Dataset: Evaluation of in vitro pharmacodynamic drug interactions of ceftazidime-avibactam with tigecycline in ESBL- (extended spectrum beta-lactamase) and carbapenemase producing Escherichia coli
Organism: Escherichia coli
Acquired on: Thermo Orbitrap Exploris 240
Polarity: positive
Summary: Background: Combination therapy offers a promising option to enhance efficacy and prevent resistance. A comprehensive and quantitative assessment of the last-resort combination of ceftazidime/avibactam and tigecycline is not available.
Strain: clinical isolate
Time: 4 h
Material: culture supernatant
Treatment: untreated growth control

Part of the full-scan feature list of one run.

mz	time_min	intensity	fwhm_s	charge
556.3193	12.49	5.9e5	9	1
294.1808	12.50	5.7e6	7	1
150.0581	12.50	3.4e6	31	-
104.0705	12.50	2.5e6	61	-
273.1686	12.50	2.0e6	6	-
175.1188	12.50	1.7e6	6	1
511.3344	12.50	6.3e5	6	1
257.1425	12.50	5.3e5	7	-
136.5893	12.52	5.8e6	6	-
378.1504	12.52	1.9e6	6	1
137.0910	12.52	7.3e5	8	-
246.1743	12.53	1.5e6	8	-
191.0661	12.53	1.2e6	6	-
129.1021	12.53	1.0e6	8	-
246.2327	12.53	5.8e5	7	-
490.2505	12.55	5.2e5	8	1
228.1705	12.56	4.5e6	8	1
247.1784	12.56	3.1e6	7	1
491.3545	12.56	2.4e6	6	1
72.0794	12.56	1.4e6	7	-
268.1629	12.56	1.1e6	7	1
147.1126	12.56	9.9e5	13	-
84.0806	12.56	6.5e5	12	-
61.5456	12.56	6.1e5	7	-
634.4121	12.56	5.2e5	6	-
213.1344	12.58	6.1e6	5	-
90.0548	12.58	2.5e6	22	-
217.0817	12.58	1.8e6	7	1
303.2023	12.58	1.6e6	7	1
562.2774	12.58	1.2e6	12	2
403.2297	12.58	1.1e6	6	1
129.1021	12.58	1.0e6	4	-
317.2180	12.58	6.5e5	8	1
494.3080	12.58	6.3e5	16	-
382.1718	12.58	5.6e5	18	-
425.2616	12.60	3.6e6	12	1
338.1930	12.60	5.3e5	6	-
400.2299	12.61	7.4e5	6	1
86.0963	12.63	5.1e6	24	-
517.7721	12.63	1.4e6	9	2
348.1398	12.63	5.9e5	11	-
373.1715	12.64	8.5e5	6	1
386.2396	12.66	7.8e5	11	1
299.0999	12.66	6.2e5	8	-
157.1082	12.67	1.0e6	5	-
192.0865	12.67	1.0e6	6	-
415.2117	12.67	5.4e5	6	2
188.1756	12.69	3.0e6	10	1
334.1795	12.69	1.6e6	8	2
171.1490	12.69	5.2e5	12	-
395.2035	12.70	1.5e6	7	1
532.2670	12.70	1.0e6	8	2
483.2431	12.70	8.2e5	14	2
519.2594	12.70	6.8e5	12	2
245.1131	12.70	5.8e5	7	-
727.8880	12.72	8.5e5	16	1
456.7243	12.72	6.9e5	10	2
485.2349	12.72	6.3e5	16	-
247.1397	12.72	5.3e5	6	-
329.1929	12.73	7.0e5	8	1
411.2235	12.75	6.3e6	8	1
386.1320	12.75	8.8e5	9	-
245.1628	12.77	2.8e6	7	1
70.0638	12.77	1.5e6	7	-
303.1119	12.77	7.5e5	7	-
728.3893	12.77	6.7e5	14	-
227.1389	12.77	6.3e5	13	1
487.3233	12.77	6.1e5	6	-
61.0417	12.77	5.4e5	7	-
226.1549	12.78	5.8e6	7	1
506.2450	12.78	1.1e6	5	1
84.0806	12.78	5.7e5	7	-
769.3826	12.78	5.3e5	7	1
407.1956	12.80	2.3e6	8	1
219.1338	12.80	8.8e5	22	1
334.2162	12.80	7.7e5	8	-
235.0924	12.81	1.4e6	8	1
122.5863	12.81	7.8e5	9	-
590.7880	12.81	6.9e5	11	2
385.1956	12.81	6.1e5	9	2
271.1034	12.81	5.2e5	6	-
421.1861	12.83	2.2e6	6	1
367.1973	12.83	1.5e6	6	1
267.1086	12.83	1.3e6	8	-
532.2832	12.83	9.2e5	6	1
262.1394	12.83	7.5e5	6	1
393.1801	12.84	6.2e5	6	-
212.0665	12.86	6.8e5	7	1
245.0767	12.89	1.0e6	5	-
72.0806	12.90	3.3e6	12	-
118.0861	12.92	4.5e6	18	-
176.1220	12.92	2.7e6	3	-
386.2144	12.92	2.0e6	6	1
374.2144	12.92	1.3e6	6	1
416.7479	12.92	7.2e5	9	2
143.1052	12.92	5.0e5	6	-
310.1870	12.93	3.8e6	5	1
285.2030	12.93	1.5e6	5	-
227.1137	12.93	1.4e6	6	1
278.1530	12.93	7.7e5	5	-
284.1714	12.93	5.2e5	11	-
150.0581	12.95	3.2e6	42	-
221.0766	12.95	6.0e5	7	-
175.1126	12.97	2.0e6	7	-
175.1266	12.97	8.9e5	9	-
364.1346	12.97	6.7e5	6	-
523.3415	13.00	4.4e6	5	1
157.1082	13.00	1.8e6	8	1
697.4525	13.00	1.6e6	5	1
180.1353	13.00	9.8e5	7	-
60.0555	13.00	8.4e5	7	-
130.0973	13.01	1.8e6	9	-
355.2504	13.01	8.2e5	6	-
512.2934	13.01	7.2e5	6	1
371.2120	13.01	6.6e5	6	-
399.2380	13.03	2.3e6	9	1
197.1006	13.03	9.3e5	9	-
175.0858	13.03	9.0e5	10	-
112.0867	13.03	6.5e5	8	-
72.0806	13.04	3.2e6	6	-
171.1490	13.04	9.3e5	6	-
115.0864	13.04	8.4e5	21	-
70.0650	13.09	4.3e6	12	-
375.2235	13.09	1.3e6	7	1
633.3378	13.09	6.3e5	10	2
421.1860	13.09	6.2e5	7	1
86.0963	13.10	5.8e6	4	-
285.0843	13.10	1.4e6	8	1
416.2248	13.10	8.8e5	10	1
244.1653	13.12	5.5e6	20	1
118.0861	13.12	4.5e6	6	-
72.0806	13.12	3.2e6	5	-
90.0548	13.12	2.3e6	25	-
401.2140	13.12	1.0e6	6	1
201.1106	13.12	7.5e5	5	2
429.2451	13.12	5.9e5	7	1
479.7237	13.14	6.0e5	7	2
311.1729	13.14	5.9e5	7	-
114.1024	13.15	6.4e5	5	-
372.2238	13.15	5.4e5	10	-
86.1070	13.17	1.1e6	3	-
534.2948	13.18	5.2e5	6	1
87.0933	13.20	1.4e6	10	-
130.0861	13.20	1.2e6	14	-
303.1118	13.20	1.2e6	8	1
69.0697	13.21	1.1e6	11	-
213.0981	13.21	9.3e5	9	-
272.1715	13.23	1.6e6	22	-
512.2820	13.23	1.3e6	8	1
104.1198	13.23	8.6e5	13	-
481.3162	13.24	7.6e5	4	-
286.1508	13.26	7.3e5	6	-
249.0716	13.26	5.1e5	6	-
161.1283	13.26	5.1e5	7	-
129.1021	13.28	6.1e6	4	1
153.1327	13.28	6.0e6	3	-
225.1265	13.28	5.1e6	11	1
346.2081	13.28	2.9e6	7	1
147.1068	13.28	7.6e5	7	-
86.0994	13.28	7.4e5	6	-
797.4136	13.28	5.5e5	9	1
371.2319	13.29	9.9e5	10	-
317.1928	13.29	7.3e5	8	-
655.3394	13.29	6.1e5	8	-
477.2701	13.29	5.2e5	6	-
148.1096	13.31	2.6e6	5	-
136.1062	13.31	2.3e6	7	-
101.1072	13.31	8.5e5	7	-
89.0974	13.31	5.8e5	8	-
228.4155	13.31	5.7e5	10	-
173.1282	13.31	5.6e5	12	-
439.2182	13.32	4.0e6	7	1
358.2081	13.32	1.6e6	13	1
373.2078	13.32	9.0e5	7	1
542.2924	13.34	1.8e6	8	1
130.1055	13.34	6.2e5	7	-
467.2241	13.34	6.0e5	6	-
228.4178	13.34	5.3e5	14	-
277.1390	13.35	2.3e6	6	1
147.0888	13.35	7.7e5	6	-
459.2669	13.37	6.6e5	9	-
86.1072	13.37	6.2e5	6	-
333.2128	13.38	5.6e6	8	1
695.3275	13.38	9.0e5	15	-
375.2234	13.40	4.4e6	7	1
490.2502	13.40	3.9e6	6	1
557.3033	13.40	2.9e6	8	1
507.2773	13.40	2.4e6	10	2
396.2363	13.40	8.4e5	9	2
376.2187	13.40	7.1e5	8	1
569.7770	13.40	6.8e5	13	2
331.2084	13.41	1.4e6	7	1
218.1497	13.43	2.5e6	7	1
494.3080	13.43	9.8e5	15	-
388.2187	13.43	7.9e5	14	1
118.0861	13.45	4.0e6	19	-
695.8290	13.45	5.8e5	12	-
258.1446	13.48	7.9e5	6	-
249.0451	13.49	2.2e6	6	-
245.0380	13.49	7.4e5	6	-
662.3112	13.49	7.2e5	21	2
304.1612	13.51	1.4e6	6	1
285.2030	13.52	3.2e6	7	1
143.1051	13.52	7.6e5	6	-
304.1742	13.52	7.4e5	6	-
213.0980	13.57	5.4e6	6	1
118.0861	13.57	4.3e6	21	-
90.0548	13.57	2.3e6	22	-
156.0765	13.57	1.5e6	30	1
122.0826	13.57	6.4e5	4	-
690.3115	13.58	1.2e6	12	2
276.1662	13.60	2.5e6	6	1
501.3752	13.60	1.4e6	10	1
289.1866	13.60	8.2e5	9	1
251.1914	13.60	7.7e5	10	2
526.2429	13.60	6.3e5	11	2
427.7090	13.61	1.1e6	12	1
290.1455	13.61	7.0e5	5	-
397.2553	13.65	2.6e6	10	1
360.1986	13.66	7.8e5	6	1
354.1768	13.66	7.6e5	7	1
409.7523	13.66	6.2e5	10	2
276.1550	13.68	2.2e6	6	1
247.1532	13.68	7.1e5	6	-
267.1085	13.68	5.2e5	7	-
243.1085	13.68	5.2e5	8	-
70.0650	13.72	5.6e6	24	-
115.0864	13.72	5.3e6	5	1
490.2502	13.72	2.2e6	6	1
129.1021	13.74	2.6e6	6	-
421.2115	13.74	5.1e5	15	2
301.2230	13.75	3.6e6	15	1
262.1394	13.75	2.9e6	6	1
766.8692	13.75	5.8e5	12	2
240.1705	13.77	8.8e5	8	1
258.1943	13.77	8.8e5	7	-
481.3162	13.77	6.6e5	7	-
129.6037	13.77	6.0e5	7	-
294.7073	13.78	2.7e6	9	2
588.4071	13.80	3.7e6	8	1
120.5888	13.80	6.3e5	6	-
526.2977	13.81	5.6e5	9	1
577.7747	13.83	8.0e5	13	1
266.1660	13.83	6.4e5	7	2
439.1950	13.83	5.6e5	8	2
70.0650	13.85	3.9e6	5	-
150.0581	13.85	3.0e6	11	-
450.7118	13.85	7.1e5	7	2
243.1086	13.86	9.9e5	6	1
277.1635	13.86	9.9e5	6	-
74.0599	13.86	5.1e5	11	-
425.2616	13.88	4.0e6	10	1
213.1345	13.88	1.3e6	9	-
256.6449	13.88	8.7e5	10	-
374.2143	13.88	5.8e5	8	-
104.0705	13.89	1.8e6	13	-
512.2821	13.89	7.9e5	16	1
425.2140	13.89	7.4e5	7	1
390.2092	13.89	5.8e5	10	-
499.7357	13.91	5.2e5	7	2
200.1392	13.92	2.0e6	8	1
240.1316	13.92	8.6e5	8	-
467.7056	13.92	7.3e5	9	2
70.0650	13.94	3.9e6	5	-
360.1986	13.94	1.4e6	6	1
219.1471	13.94	9.7e5	14	-
690.3118	13.97	2.9e6	11	2
90.0548	13.97	2.2e6	6	-
479.2224	13.97	6.5e5	7	2
220.1537	13.98	5.3e5	14	-
84.0806	14.00	1.2e6	13	1
218.1566	14.00	6.3e5	13	-
201.1232	14.01	2.8e6	6	1
294.1479	14.05	4.3e6	10	1
70.0650	14.06	3.6e6	20	-
724.3725	14.06	5.2e5	19	1
72.0806	14.08	3.2e6	14	-
104.0705	14.08	2.0e6	15	-
577.2820	14.08	6.7e5	8	1
334.1606	14.09	8.0e5	6	1
131.1177	14.09	7.3e5	138	-
230.1497	14.11	1.1e6	8	1
249.1578	14.11	6.7e5	7	-
489.2410	14.12	6.0e5	6	-
150.0581	14.14	3.1e6	33	-
405.1977	14.14	6.0e5	6	1
606.8194	14.14	5.4e5	11	2
186.0160	14.15	5.5e6	10	1
88.0391	14.15	2.4e6	6	1
405.2089	14.15	9.8e5	6	1
503.3183	14.15	8.9e5	7	1
256.6448	14.15	8.1e5	7	-
252.1629	14.15	6.6e5	6	2
393.1985	14.15	6.3e5	7	2
371.0248	14.15	6.2e5	8	-
486.2485	14.15	6.0e5	14	2
74.0599	14.15	5.7e5	78	-
361.1827	14.20	4.2e6	6	1
275.1711	14.20	1.2e6	7	1
303.1772	14.20	8.2e5	8	1
465.2194	14.20	6.7e5	12	2
559.7881	14.20	5.2e5	10	2
425.2140	14.22	3.8e6	6	1
532.2720	14.23	7.9e5	7	1
718.8646	14.25	2.0e6	14	2
222.6556	14.26	7.0e5	9	2
573.2985	14.28	2.2e6	6	1
186.1235	14.28	6.8e5	6	-
428.7352	14.28	5.3e5	12	2
163.1076	14.29	5.7e6	6	1
333.1879	14.29	1.3e6	6	1
318.2133	14.29	1.1e6	7	1
145.0970	14.29	1.0e6	7	-
128.0704	14.29	8.6e5	8	-
84.0806	14.29	6.7e5	17	-
494.3081	14.31	1.1e6	12	1
261.1556	14.31	1.0e6	6	1
275.2075	14.31	8.3e5	18	1
347.1922	14.31	5.2e5	9	1
338.1820	14.32	3.9e6	6	1
103.1228	14.32	2.6e6	10	-
529.7406	14.32	7.4e5	9	2
90.0548	14.34	2.2e6	8	-
276.1551	14.34	1.8e6	6	1
100.0755	14.34	8.4e5	418	-
377.2029	14.35	6.1e5	7	1
72.0806	14.37	4.1e6	16	-
570.7852	14.37	7.5e5	9	2
285.1654	14.38	2.0e6	7	1
668.9928	14.38	9.0e5	18	3
499.2620	14.38	5.4e5	16	-
310.1759	14.40	2.9e6	6	1
297.0479	14.40	2.4e6	9	1
190.6181	14.40	2.1e6	5	-
130.0861	14.40	1.7e6	21	-
328.0629	14.40	5.0e5	6	-
70.0650	14.41	3.5e6	6	-
652.8197	14.41	1.0e6	10	2
118.0861	14.43	4.1e6	28	-
447.2305	14.43	1.3e6	6	1
699.8511	14.43	8.6e5	10	2
269.1606	14.43	6.9e5	16	-
103.1228	14.45	2.3e6	6	-
87.0996	14.45	7.0e5	127	-
591.3080	14.45	5.9e5	16	-
397.2418	14.46	5.6e5	14	-
199.1314	14.48	5.9e6	13	1
190.6181	14.48	2.9e6	6	2
391.1934	14.48	1.8e6	10	1
360.1987	14.49	2.5e6	6	1
322.7078	14.49	1.1e6	8	2
319.1720	14.49	9.1e5	6	1
419.2372	14.49	9.0e5	7	1
590.8062	14.49	7.6e5	16	1
793.5028	14.49	6.9e5	6	1
89.1072	14.52	3.7e6	9	1
199.6330	14.52	9.9e5	12	-
103.1228	14.54	2.2e6	9	-
120.0653	14.54	1.2e6	35	-
118.0861	14.55	3.9e6	8	-
208.6525	14.55	3.8e6	10	2
90.0548	14.55	2.0e6	10	-
416.2976	14.57	6.3e6	10	1
551.3026	14.57	2.3e6	5	1
277.1523	14.57	1.1e6	6	-
259.1286	14.57	8.1e5	6	1
251.1662	14.57	8.0e5	8	2
607.3146	14.57	7.2e5	5	1
298.1369	14.57	5.8e5	8	-
305.1583	14.58	1.4e6	6	-
361.1826	14.58	5.5e5	6	-
547.2461	14.58	5.3e5	6	-
266.1659	14.60	1.5e6	15	2
84.0806	14.60	7.8e5	10	-
222.6556	14.61	8.5e5	6	2
613.3293	14.63	6.6e5	24	-
218.1497	14.65	4.4e6	6	1
216.1341	14.65	1.2e6	6	1
639.8120	14.65	9.2e5	12	2
235.1420	14.65	7.9e5	6	-
276.1658	14.66	2.3e6	6	1
256.1266	14.66	6.8e5	6	-
150.0581	14.68	2.8e6	10	-
257.0531	14.68	5.3e5	8	-
90.0549	14.69	1.9e6	6	-
291.1659	14.69	1.2e6	7	1
363.1871	14.69	7.5e5	7	1
225.1444	14.69	5.4e5	7	-
118.0861	14.71	4.0e6	24	-
70.0650	14.71	3.4e6	24	-
471.3285	14.71	6.7e5	8	1
333.1765	14.71	5.8e5	8	1
531.3242	14.72	1.0e6	16	1
494.2458	14.72	7.0e5	15	2
503.3182	14.74	8.3e5	8	1
427.0948	14.74	5.3e5	7	-
252.1629	14.74	5.2e5	8	2
90.0548	14.75	2.1e6	7	-
402.2094	14.75	6.2e5	8	1
275.1711	14.77	3.2e6	6	1
